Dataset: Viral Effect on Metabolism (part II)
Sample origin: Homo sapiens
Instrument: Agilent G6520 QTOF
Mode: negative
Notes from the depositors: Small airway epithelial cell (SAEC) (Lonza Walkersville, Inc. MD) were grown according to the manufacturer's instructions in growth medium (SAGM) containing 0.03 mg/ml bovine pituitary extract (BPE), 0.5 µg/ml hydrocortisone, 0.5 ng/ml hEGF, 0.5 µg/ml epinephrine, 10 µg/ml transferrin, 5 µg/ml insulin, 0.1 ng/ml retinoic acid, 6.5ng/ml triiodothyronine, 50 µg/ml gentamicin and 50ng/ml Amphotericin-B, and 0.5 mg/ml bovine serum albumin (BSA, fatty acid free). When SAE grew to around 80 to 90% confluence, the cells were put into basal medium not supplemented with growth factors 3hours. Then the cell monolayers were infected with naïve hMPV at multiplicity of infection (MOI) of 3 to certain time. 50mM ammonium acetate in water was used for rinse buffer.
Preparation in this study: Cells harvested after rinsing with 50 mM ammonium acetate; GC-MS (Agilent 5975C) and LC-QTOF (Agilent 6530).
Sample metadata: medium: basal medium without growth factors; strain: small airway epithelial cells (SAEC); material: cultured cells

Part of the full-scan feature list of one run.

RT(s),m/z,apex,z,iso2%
826,488.281,1.4e3,-,-
827,284.267,3.0e3,-,-
827,337.235,2.6e3,-,-
827,253.216,2.5e3,-,-
827,241.217,2.4e3,-,-
827,227.201,2.3e3,-,-
827,281.248,2.0e3,-,-
827,940.005,1.5e3,-,-
827,691.973,1.5e3,-,-
827,325.183,1.1e3,-,-
827,583.347,1.1e3,-,-
827,269.247,9.7e2,-,-
827,134.974,9.6e2,-,-
827,706.990,9.6e2,-,-
827,228.930,9.5e2,-,-
828,310.878,1.7e3,-,-
828,448.267,1.5e3,-,-
828,609.350,1.3e3,-,-
828,230.993,1.3e3,-,-
828,460.307,1.1e3,-,-
830,174.957,1.3e3,-,-
830,342.825,1.1e3,-,-
830,248.046,9.3e2,-,-
831,635.359,1.2e3,-,-
831,132.997,1.2e3,-,-
833,220.065,1.5e3,-,-
833,61.989,1.3e3,-,-
833,176.982,1.1e3,-,-
834,471.265,1.1e3,-,-
834,156.950,9.2e2,-,-
835,347.210,1.3e3,-,-
836,304.169,1.6e3,-,-
836,445.278,1.0e3,-,-
837,391.247,1.7e3,-,-
837,583.340,1.2e3,-,-
837,313.081,9.2e2,-,-
838,608.377,1.1e3,-,-
839,276.853,1.0e3,-,-
839,497.276,9.8e2,-,-
839,345.092,9.7e2,-,-
840,260.881,1.7e3,-,-
840,297.104,1.5e3,-,-
840,474.279,1.1e3,-,-
841,487.281,3.0e3,-,-
841,461.286,2.3e3,-,-
841,140.941,1.3e3,-,-
841,261.127,1.1e3,-,-
842,205.053,1.5e3,-,-
842,330.982,1.4e3,-,-
842,365.236,1.4e3,-,-
842,192.069,1.4e3,-,-
842,312.060,1.3e3,-,-
842,515.286,1.3e3,-,-
842,609.357,1.3e3,-,-
842,176.980,1.2e3,-,-
842,460.311,1.1e3,-,-
842,529.280,1.1e3,-,-
842,365.110,9.5e2,-,-
844,296.085,2.7e3,-,-
844,463.287,1.6e3,-,-
844,236.861,1.6e3,-,-
844,255.026,1.4e3,-,-
844,503.276,1.1e3,-,-
845,489.280,2.6e3,-,-
845,591.336,1.6e3,-,-
845,145.059,1.0e3,-,-
846,156.946,1.5e3,-,-
846,488.277,1.4e3,-,-
846,485.250,1.0e3,-,-
846,472.261,1.0e3,-,-
847,60.994,1.4e3,-,-
847,418.252,1.4e3,-,-
847,444.253,1.0e3,-,-
848,461.289,2.2e3,-,-
848,253.216,1.3e3,-,-
849,419.255,1.1e3,-,-
850,230.991,1.3e3,-,-
850,472.253,1.2e3,-,-
850,592.330,1.2e3,-,-
850,195.033,9.3e2,-,-
851,174.059,2.0e3,-,-
851,289.116,1.7e3,-,-
851,608.384,1.5e3,-,-
851,621.355,9.5e2,-,-
852,271.081,1.1e3,-,-
853,180.990,1.4e3,-,-
853,280.983,1.3e3,-,-
854,470.251,1.3e3,-,-
854,450.312,1.3e3,-,-
855,334.144,1.1e3,-,-
855,306.074,9.5e2,-,-
856,514.299,2.0e3,-,-
857,430.246,1.0e3,-,-
858,414.252,1.5e3,-,-
858,533.261,1.0e3,-,-
858,134.972,9.3e2,-,-
859,209.068,1.7e3,-,-
859,488.283,1.5e3,-,-
859,271.018,1.2e3,-,-
859,351.093,1.1e3,-,-
